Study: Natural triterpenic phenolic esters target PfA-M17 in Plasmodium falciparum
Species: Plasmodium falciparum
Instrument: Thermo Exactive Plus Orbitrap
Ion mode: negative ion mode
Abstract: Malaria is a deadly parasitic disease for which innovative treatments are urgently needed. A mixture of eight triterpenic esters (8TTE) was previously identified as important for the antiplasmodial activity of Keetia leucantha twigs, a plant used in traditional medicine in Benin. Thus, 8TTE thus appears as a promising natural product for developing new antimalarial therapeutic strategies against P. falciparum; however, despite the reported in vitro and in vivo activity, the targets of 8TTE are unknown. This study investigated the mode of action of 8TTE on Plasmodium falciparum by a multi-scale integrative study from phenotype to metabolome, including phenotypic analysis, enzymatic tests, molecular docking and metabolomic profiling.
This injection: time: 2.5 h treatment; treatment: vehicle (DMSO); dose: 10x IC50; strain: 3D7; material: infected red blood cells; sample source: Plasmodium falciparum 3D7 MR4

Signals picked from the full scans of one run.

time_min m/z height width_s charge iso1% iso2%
18.58 525.390 2.0e6 4 1 26 -
18.58 572.410 1.2e6 4 - - -
18.58 442.317 8.5e5 6 1 29 -
18.58 253.168 6.6e5 4 - - -
18.58 498.343 6.3e5 6 - - -
18.58 410.290 5.2e5 6 - - -
18.59 567.437 2.6e6 4 1 34 -
18.59 330.192 2.4e6 10 1 16 -
18.59 510.343 8.2e5 5 1 25 -
18.60 481.400 5.1e5 6 - - -
18.61 266.176 3.5e6 10 1 16 -
18.61 523.374 2.7e6 5 1 27 -
18.61 252.160 1.9e6 25 1 15 -
18.61 369.312 9.1e5 9 1 23 -
18.61 655.489 8.0e5 4 1 39 -
18.64 362.218 2.1e6 13 1 19 -
18.64 492.333 1.3e6 6 1 30 -
18.65 529.349 2.2e6 13 1 28 -
18.65 328.176 1.6e6 14 1 17 -
18.65 269.187 1.6e6 6 1 16 -
18.65 346.240 1.5e6 8 1 18 -
18.65 376.233 1.4e6 6 1 24 -
18.65 291.171 1.3e6 4 - - -
18.65 353.048 9.8e5 4 - - -
18.65 352.189 7.9e5 6 - - -
18.65 338.174 6.8e5 7 - - -
18.66 306.134 3.6e6 4 1 18 -
18.66 451.354 2.2e6 10 1 28 -
18.66 267.160 1.9e6 6 1 16 -
18.66 299.197 1.4e6 7 - - -
18.66 566.453 1.2e6 8 1 34 -
18.66 315.200 8.5e5 7 - - -
18.66 512.322 7.5e5 4 - - -
18.66 526.338 6.9e5 4 - - -
18.66 497.395 6.5e5 5 - - -
18.66 522.354 6.2e5 12 - - -
18.66 549.427 5.0e5 4 - - -
18.67 284.186 4.8e6 9 1 17 -
18.67 346.276 4.2e6 7 1 19 -
18.67 294.207 2.3e6 4 1 16 -
18.67 497.432 1.9e6 4 1 33 -
18.67 441.333 1.4e6 4 1 24 -
18.67 439.317 1.3e6 6 1 28 -
18.67 264.160 1.1e6 4 - - -
18.67 345.280 9.8e5 6 - - -
18.67 280.155 7.8e5 7 - - -
18.67 422.291 7.7e5 4 - - -
18.67 290.178 7.6e5 4 - - -
18.67 328.249 6.7e5 7 - - -
18.68 328.285 5.1e6 4 1 22 -
18.68 305.187 1.3e6 6 - - -
18.68 413.301 1.1e6 6 - - -
18.68 310.166 7.4e5 24 - - -
18.68 309.181 7.0e5 5 - - -
18.68 292.191 5.5e5 6 - - -
18.69 456.296 2.9e6 4 1 24 -
18.69 475.338 1.7e6 4 1 22 -
18.69 388.270 1.5e6 5 1 18 -
18.69 531.401 1.1e6 4 1 29 -
18.69 350.233 1.1e6 4 - - -
18.69 292.155 8.5e5 5 - - -
18.69 343.223 7.7e5 14 - - -
18.69 302.160 7.4e5 4 - - -
18.69 524.370 6.8e5 12 1 32 -
18.69 589.479 6.6e5 3 - - -
18.69 374.254 6.2e5 7 - - -
18.69 251.176 6.0e5 6 - - -
18.69 314.160 5.9e5 4 - - -
18.69 306.183 5.7e5 3 - - -
18.69 459.307 5.2e5 6 - - -
18.69 545.380 5.2e5 8 - - -
18.70 282.147 4.1e6 4 1 12 32
18.70 531.437 3.4e6 4 1 34 -
18.70 310.202 3.2e6 5 1 18 -
18.70 474.354 9.1e5 5 1 23 -
18.70 434.311 6.7e5 3 - - -
18.70 268.228 5.7e5 6 - - -
18.70 501.354 5.2e5 7 - - -
18.71 334.223 3.3e6 5 1 19 -
18.71 325.213 1.4e6 10 - - -
18.71 453.333 8.4e5 7 - - -
18.72 467.312 2.4e6 5 1 25 -
18.72 469.328 2.3e6 7 - - -
18.72 470.323 2.2e6 4 1 25 -
18.72 521.359 1.2e6 7 1 27 -
18.72 253.144 1.0e6 4 - - -
18.72 541.385 1.0e6 8 - - -
18.72 515.369 8.2e5 5 - - -
18.72 536.370 7.9e5 10 1 32 -
18.72 524.378 7.1e5 5 - - -
18.72 545.453 6.8e5 6 - - -
18.72 556.395 6.5e5 6 - - -
18.72 296.177 6.5e5 6 - - -
18.72 535.375 5.9e5 4 - - -
18.72 279.160 5.5e5 6 - - -
18.73 481.328 4.9e6 4 1 29 -
18.73 304.176 1.8e6 6 1 18 -
18.73 346.184 1.1e6 5 - - -
18.73 484.339 9.3e5 7 1 31 -
18.73 550.385 5.6e5 5 - - -
